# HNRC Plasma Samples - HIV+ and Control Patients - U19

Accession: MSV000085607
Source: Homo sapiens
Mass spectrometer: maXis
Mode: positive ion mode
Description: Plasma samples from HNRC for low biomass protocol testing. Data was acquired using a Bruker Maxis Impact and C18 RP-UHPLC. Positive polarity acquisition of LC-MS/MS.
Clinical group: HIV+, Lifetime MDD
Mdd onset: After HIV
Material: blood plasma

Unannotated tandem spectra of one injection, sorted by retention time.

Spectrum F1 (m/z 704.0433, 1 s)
mass = np.array([84.0818, 602.0175, 622.0316, 643.9453, 644.0108, 645.0292, 646.0135])
rel_int = np.array([80, 178, 102, 58, 999, 164, 46])

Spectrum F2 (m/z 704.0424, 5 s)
mass = np.array([567.7769, 602.0303, 622.0212, 644.0097, 645.0136])
rel_int = np.array([40, 106, 38, 999, 102])

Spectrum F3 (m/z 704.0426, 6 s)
mass = np.array([80.9487, 540.0056, 602.0239, 622.0275, 644.0118, 645.0017, 685.9584])
rel_int = np.array([82, 40, 155, 106, 999, 63, 64])

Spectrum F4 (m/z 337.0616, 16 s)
mass = np.array([132.0031, 138.0524, 146.0187, 160.0344, 175.0450, 178.0088, 203.0771, 204.0243, 217.0560, 221.0497, 233.0516, 261.0442, 279.0560, 337.0611])
rel_int = np.array([543, 109, 393, 119, 276, 251, 333, 706, 97, 95, 194, 94, 754, 999])

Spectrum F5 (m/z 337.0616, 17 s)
mass = np.array([132.0030, 138.0523, 146.0193, 175.0449, 178.0088, 203.0768, 204.0242, 217.0585, 221.0514, 231.0574, 233.0525, 261.0432, 279.0569, 337.0611])
rel_int = np.array([496, 182, 339, 179, 250, 279, 860, 117, 157, 128, 148, 142, 680, 999])

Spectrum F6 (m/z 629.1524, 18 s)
mass = np.array([160.0604, 204.0227, 247.0653, 293.0982, 315.0792, 331.0460, 337.0620, 338.0641])
rel_int = np.array([37, 25, 26, 55, 112, 32, 999, 108])

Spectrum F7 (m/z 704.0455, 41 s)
mass = np.array([84.0802, 602.0345, 622.0254, 644.0109, 645.0130, 685.9794])
rel_int = np.array([46, 82, 93, 999, 139, 50])

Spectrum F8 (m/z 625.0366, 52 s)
mass = np.array([393.9708, 455.9875, 475.9937, 477.9884, 540.0059, 558.0172, 622.0286, 623.0311])
rel_int = np.array([25, 25, 23, 45, 120, 39, 999, 187])

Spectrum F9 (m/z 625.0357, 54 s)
mass = np.array([393.9713, 455.9874, 475.9936, 477.9893, 540.0064, 558.0165, 622.0286, 623.0311])
rel_int = np.array([27, 23, 28, 44, 126, 40, 999, 192])

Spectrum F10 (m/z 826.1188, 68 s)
mass = np.array([188.0707, 189.0739, 205.0977, 622.0292, 623.0330, 624.0340])
rel_int = np.array([369, 59, 150, 999, 143, 20])

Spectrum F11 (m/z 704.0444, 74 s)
mass = np.array([83.0213, 408.9350, 602.0205, 622.0328, 644.0097, 645.0168])
rel_int = np.array([55, 52, 195, 135, 999, 105])

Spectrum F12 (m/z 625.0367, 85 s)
mass = np.array([393.9706, 455.9869, 475.9934, 477.9890, 540.0062, 558.0175, 622.0289, 623.0314])
rel_int = np.array([23, 22, 22, 44, 114, 36, 999, 188])

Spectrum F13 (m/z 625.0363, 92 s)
mass = np.array([393.9714, 455.9881, 475.9944, 477.9903, 540.0059, 558.0161, 622.0288, 623.0314])
rel_int = np.array([27, 22, 26, 46, 117, 40, 999, 184])

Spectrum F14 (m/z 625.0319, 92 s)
mass = np.array([393.9714, 455.9885, 475.9941, 477.9884, 540.0065, 558.0175, 622.0287, 623.0315])
rel_int = np.array([24, 24, 27, 43, 121, 35, 999, 195])

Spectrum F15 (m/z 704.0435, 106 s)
mass = np.array([80.9526, 602.0236, 622.0287, 644.0114, 645.0150])
rel_int = np.array([56, 196, 126, 999, 139])

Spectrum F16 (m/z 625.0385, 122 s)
mass = np.array([393.9709, 455.9870, 475.9944, 477.9900, 540.0056, 558.0172, 622.0286, 623.0317])
rel_int = np.array([23, 24, 30, 45, 116, 38, 999, 187])

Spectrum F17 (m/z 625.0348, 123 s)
mass = np.array([393.9715, 455.9868, 475.9933, 477.9897, 540.0057, 558.0165, 622.0284, 623.0319])
rel_int = np.array([31, 26, 32, 51, 124, 40, 999, 196])

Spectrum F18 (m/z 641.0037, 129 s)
mass = np.array([540.0162, 602.0294])
rel_int = np.array([407, 999])

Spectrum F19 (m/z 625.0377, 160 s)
mass = np.array([393.9714, 455.9880, 475.9944, 477.9900, 540.0067, 558.0173, 622.0287, 623.0320])
rel_int = np.array([27, 25, 28, 50, 128, 39, 999, 187])

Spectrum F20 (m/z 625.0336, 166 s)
mass = np.array([393.9703, 455.9877, 475.9935, 477.9894, 540.0056, 558.0167, 622.0286, 623.0315])
rel_int = np.array([26, 24, 26, 47, 116, 41, 999, 191])

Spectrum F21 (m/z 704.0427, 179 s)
mass = np.array([84.9587, 602.0419, 644.0103, 645.0188])
rel_int = np.array([65, 65, 999, 185])

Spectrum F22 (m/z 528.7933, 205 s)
mass = np.array([70.0661, 112.0854, 175.1195, 187.1436, 188.1459, 215.1401, 251.1662, 345.2221, 355.6972, 364.2120, 364.7141, 365.2162, 366.1685, 528.7912])
rel_int = np.array([171, 75, 96, 798, 104, 115, 93, 121, 157, 999, 423, 143, 80, 835])

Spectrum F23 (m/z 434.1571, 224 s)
mass = np.array([115.0559, 141.0198, 151.0293, 159.0271, 168.0575, 169.0579, 170.0547, 186.0694, 188.0655, 240.1157, 258.1235, 434.1583])
rel_int = np.array([39, 52, 45, 107, 999, 134, 315, 164, 42, 86, 66, 198])

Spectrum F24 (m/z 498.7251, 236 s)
mass = np.array([110.0713, 120.0804, 121.0853, 166.0867, 167.0887, 187.1081, 225.1004, 237.1352, 264.1080, 334.1519, 351.1409, 352.1640, 353.1620, 439.1923])
rel_int = np.array([310, 999, 94, 231, 47, 66, 89, 56, 66, 123, 49, 204, 51, 65])

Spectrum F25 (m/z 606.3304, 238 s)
mass = np.array([110.0717, 159.0911, 166.0611, 167.0650, 175.1185, 178.1362, 223.1581, 234.1243, 251.1501, 279.1309, 296.1533, 549.7914, 550.2905, 606.3307])
rel_int = np.array([658, 168, 999, 109, 325, 200, 186, 398, 938, 110, 158, 224, 316, 347])

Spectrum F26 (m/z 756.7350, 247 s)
mass = np.array([128.1087, 173.1284, 174.1306, 183.1469, 201.1229, 226.1167, 240.1346, 258.1451, 329.2234, 345.1787, 440.2464, 511.2861, 622.0300, 756.7314])
rel_int = np.array([66, 999, 111, 81, 395, 63, 186, 324, 70, 114, 67, 69, 68, 82])

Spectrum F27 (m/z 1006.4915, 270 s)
mass = np.array([86.0961, 263.1391, 264.1434, 367.2345, 395.2288, 400.1971, 464.2089, 563.2791, 731.8410, 732.3375, 808.8783, 809.3780, 809.8817, 1006.4905])
rel_int = np.array([150, 513, 164, 312, 298, 140, 209, 189, 226, 259, 519, 482, 303, 999])

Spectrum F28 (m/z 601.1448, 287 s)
mass = np.array([324.0687, 381.1264, 382.1255, 383.1314, 425.1166, 426.1192, 558.0168])
rel_int = np.array([52, 999, 300, 72, 393, 108, 57])

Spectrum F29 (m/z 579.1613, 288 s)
mass = np.array([178.0321, 179.0349, 180.0302, 183.0960, 209.0733, 234.1134, 284.0797, 328.1031, 359.1411, 360.1483, 361.1403])
rel_int = np.array([999, 87, 66, 57, 190, 95, 61, 63, 329, 46, 43])

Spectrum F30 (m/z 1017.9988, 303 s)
mass = np.array([115.0512, 187.0878, 246.1225, 274.1180, 275.1222, 277.1169, 421.1888, 550.2323, 551.2389, 569.2341, 570.2327, 765.3519, 766.3611, 836.3948])
rel_int = np.array([130, 199, 596, 999, 155, 265, 341, 335, 155, 687, 213, 650, 292, 156])

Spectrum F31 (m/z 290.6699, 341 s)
mass = np.array([72.0810, 84.9611, 91.0539, 117.0712, 129.0709, 140.0190, 140.0526, 141.0563, 142.0482, 171.0950, 197.0733, 250.1595, 251.1630, 268.1732])
rel_int = np.array([48, 44, 241, 145, 124, 43, 999, 111, 61, 107, 136, 420, 96, 73])

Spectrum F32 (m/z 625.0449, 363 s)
mass = np.array([393.9712, 455.9891, 475.9941, 477.9900, 540.0057, 558.0162, 622.0287, 623.0318])
rel_int = np.array([21, 24, 24, 43, 104, 33, 999, 188])

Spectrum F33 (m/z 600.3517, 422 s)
mass = np.array([122.0586, 149.1349, 155.0104, 163.1482, 173.0202, 188.0912, 220.0363, 247.2466, 256.9213, 261.0347, 339.2901, 340.2943, 516.3033, 517.3049])
rel_int = np.array([93, 47, 194, 37, 103, 112, 39, 59, 38, 47, 999, 252, 113, 43])

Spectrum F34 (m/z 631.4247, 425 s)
mass = np.array([317.1788, 318.1838, 335.1894, 336.1930, 337.1947, 353.2000, 354.2035, 355.2095, 371.2079, 595.4023])
rel_int = np.array([445, 99, 999, 205, 28, 916, 134, 29, 37, 44])

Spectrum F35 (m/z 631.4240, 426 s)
mass = np.array([317.1792, 318.1832, 335.1896, 336.1927, 353.1996, 354.2036, 355.2029, 595.4012])
rel_int = np.array([331, 72, 999, 239, 687, 147, 26, 29])

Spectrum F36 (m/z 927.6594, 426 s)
mass = np.array([317.1796, 318.1809, 335.1902, 336.1927, 341.2070, 353.2007, 354.2046, 371.2103, 595.4033, 596.4066, 613.4141, 614.4156, 631.4258, 632.4273])
rel_int = np.array([368, 57, 999, 191, 92, 956, 179, 146, 495, 231, 226, 114, 239, 110])

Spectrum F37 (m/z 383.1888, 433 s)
mass = np.array([133.0672, 151.0082, 163.0325, 187.0294, 191.0399, 227.0563, 249.0778, 267.0984, 313.1147, 335.1862, 365.1784, 366.1832, 367.1920, 383.1927])
rel_int = np.array([120, 70, 80, 105, 157, 130, 93, 73, 68, 77, 999, 183, 64, 267])

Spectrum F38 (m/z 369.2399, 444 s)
mass = np.array([105.0683, 117.0713, 119.0860, 120.0794, 129.0682, 131.0846, 133.1023, 145.0994, 147.1170, 169.1031, 209.1312, 352.2644, 367.2218, 369.2416])
rel_int = np.array([517, 563, 471, 649, 637, 999, 907, 735, 477, 597, 488, 563, 672, 494])

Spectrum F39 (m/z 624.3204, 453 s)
mass = np.array([393.9714, 455.9883, 475.9931, 477.9884, 540.0063, 558.0162, 622.0287])
rel_int = np.array([28, 23, 24, 45, 119, 34, 999])

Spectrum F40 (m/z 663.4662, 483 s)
mass = np.array([663.4648])
rel_int = np.array([999])

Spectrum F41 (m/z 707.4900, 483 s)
mass = np.array([449.2817, 707.4898])
rel_int = np.array([39, 999])

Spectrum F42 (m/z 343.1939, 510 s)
mass = np.array([81.0729, 110.9767, 119.0183, 165.0190, 165.0582, 169.0151, 183.0358, 189.0391, 201.0453, 202.0491, 211.0634, 229.0516, 229.0788, 343.1938])
rel_int = np.array([37, 52, 32, 41, 34, 35, 42, 32, 32, 35, 98, 32, 55, 999])

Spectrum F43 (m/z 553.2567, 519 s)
mass = np.array([281.1339, 419.1894, 435.1133, 550.6257, 551.6378, 553.2560])
rel_int = np.array([38, 61, 36, 190, 70, 999])

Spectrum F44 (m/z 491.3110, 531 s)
mass = np.array([80.9473, 105.0676, 132.0900, 211.0686, 211.1322, 268.1402, 269.1468, 270.1556, 285.1179, 300.1306, 379.1610, 489.3527, 491.3106])
rel_int = np.array([167, 171, 191, 203, 181, 677, 397, 187, 161, 283, 439, 999, 917])

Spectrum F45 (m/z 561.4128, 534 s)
mass = np.array([165.0899, 167.0701, 237.1124, 281.1745, 301.2137, 337.2325, 338.2398, 339.2551, 525.3037, 543.3984, 544.3895, 559.1343, 559.3962, 561.4131])
rel_int = np.array([18, 12, 15, 29, 12, 36, 15, 15, 13, 35, 13, 108, 69, 999])

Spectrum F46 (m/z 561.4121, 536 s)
mass = np.array([281.1700, 283.1909, 337.2368, 339.2505, 543.4160, 559.1309, 559.3948, 561.4127])
rel_int = np.array([26, 36, 36, 41, 20, 999, 88, 685])

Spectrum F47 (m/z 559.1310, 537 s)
mass = np.array([223.0689, 225.0617, 226.0527, 281.1719, 283.0458, 283.1901, 287.0049, 299.0600, 301.0573, 339.2459, 357.0725, 358.0656, 359.9976, 559.1309])
rel_int = np.array([34, 67, 24, 86, 25, 42, 44, 44, 28, 33, 74, 30, 21, 999])

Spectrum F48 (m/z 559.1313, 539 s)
mass = np.array([80.9463, 151.0415, 225.0438, 277.1406, 281.1711, 283.0521, 337.2356, 339.2475, 355.0718, 356.0763, 357.0632, 557.3881, 557.4584, 559.1302])
rel_int = np.array([44, 48, 44, 59, 67, 46, 44, 78, 71, 77, 109, 152, 65, 999])

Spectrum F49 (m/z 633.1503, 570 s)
mass = np.array([223.0641, 225.0608, 285.0115, 286.0102, 287.0096, 299.0647, 300.0658, 301.0578, 355.0697, 356.0702, 357.0694, 358.0685, 373.0980, 633.1498])
rel_int = np.array([60, 29, 27, 26, 26, 53, 35, 27, 94, 49, 129, 36, 26, 999])

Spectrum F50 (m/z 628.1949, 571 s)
mass = np.array([223.0631, 224.0633, 225.0435, 267.0002, 281.0533, 285.0097, 299.0614, 300.0626, 341.0184, 355.0692, 356.0713, 357.0703, 359.0291, 371.1012])
rel_int = np.array([582, 97, 290, 150, 196, 458, 436, 176, 132, 999, 437, 243, 289, 212])

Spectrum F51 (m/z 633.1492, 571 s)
mass = np.array([223.0640, 224.0623, 225.0598, 285.0046, 286.0126, 287.0085, 299.0602, 301.0624, 355.0716, 356.0726, 357.0712, 371.0980, 373.0998, 633.1503])
rel_int = np.array([32, 31, 44, 31, 19, 30, 52, 26, 44, 37, 60, 23, 33, 999])

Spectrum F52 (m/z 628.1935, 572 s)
mass = np.array([73.0469, 223.0641, 224.0668, 225.0434, 266.9997, 281.0526, 285.0116, 299.0635, 341.0160, 355.0690, 356.0696, 357.0688, 359.0275, 371.0993])
rel_int = np.array([133, 682, 156, 283, 136, 215, 453, 465, 111, 999, 402, 364, 251, 263])

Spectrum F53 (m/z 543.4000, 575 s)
mass = np.array([165.0932, 184.8873, 261.1422, 325.2135, 527.4088, 541.3964, 543.4045])
rel_int = np.array([63, 98, 388, 56, 53, 53, 999])

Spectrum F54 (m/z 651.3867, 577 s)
mass = np.array([116.9916, 132.9868, 221.0035, 223.0194, 361.2334, 371.1735, 373.1866, 391.2020, 613.4471, 619.4379, 649.4139, 651.3850])
rel_int = np.array([50, 38, 42, 82, 61, 45, 38, 70, 60, 37, 38, 999])

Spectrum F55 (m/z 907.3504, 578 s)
mass = np.array([184.9771, 651.3915, 668.2318, 673.3910, 904.3683, 907.3506])
rel_int = np.array([17, 24, 15, 19, 23, 999])

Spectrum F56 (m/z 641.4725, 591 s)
mass = np.array([138.9051, 279.1173, 284.8152, 359.2191, 361.2332, 362.2375, 363.2443, 639.4543, 641.4741])
rel_int = np.array([48, 68, 58, 102, 999, 235, 44, 159, 639])

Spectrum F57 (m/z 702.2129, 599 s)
mass = np.array([223.0640, 225.0440, 281.0517, 285.0093, 299.0609, 300.0667, 341.0166, 355.0701, 356.0719, 357.0684, 359.0276, 360.0271, 371.1001, 429.0880])
rel_int = np.array([376, 177, 170, 185, 452, 95, 146, 999, 363, 187, 297, 114, 208, 220])

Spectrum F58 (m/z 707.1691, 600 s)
mass = np.array([223.0638, 224.0635, 225.0550, 287.0095, 299.0584, 301.0614, 355.0710, 356.0716, 357.0697, 358.0692, 359.0293, 360.0328, 361.0298, 707.1691])
rel_int = np.array([45, 37, 37, 40, 39, 36, 59, 75, 92, 38, 39, 37, 34, 999])

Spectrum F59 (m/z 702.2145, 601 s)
mass = np.array([223.0631, 225.0418, 266.9994, 281.0505, 285.0110, 299.0611, 341.0158, 355.0705, 356.0689, 357.0681, 359.0284, 371.1002, 429.0880, 445.1235])
rel_int = np.array([490, 159, 95, 120, 181, 376, 157, 999, 279, 188, 341, 286, 205, 103])

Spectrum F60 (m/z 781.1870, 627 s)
mass = np.array([223.0634, 285.0101, 299.0624, 300.0619, 355.0726, 356.0708, 357.0683, 358.0694, 359.0316, 361.0293, 371.1055, 373.1005, 431.0879, 781.1873])
rel_int = np.array([41, 34, 63, 41, 119, 75, 155, 31, 65, 37, 38, 71, 41, 999])
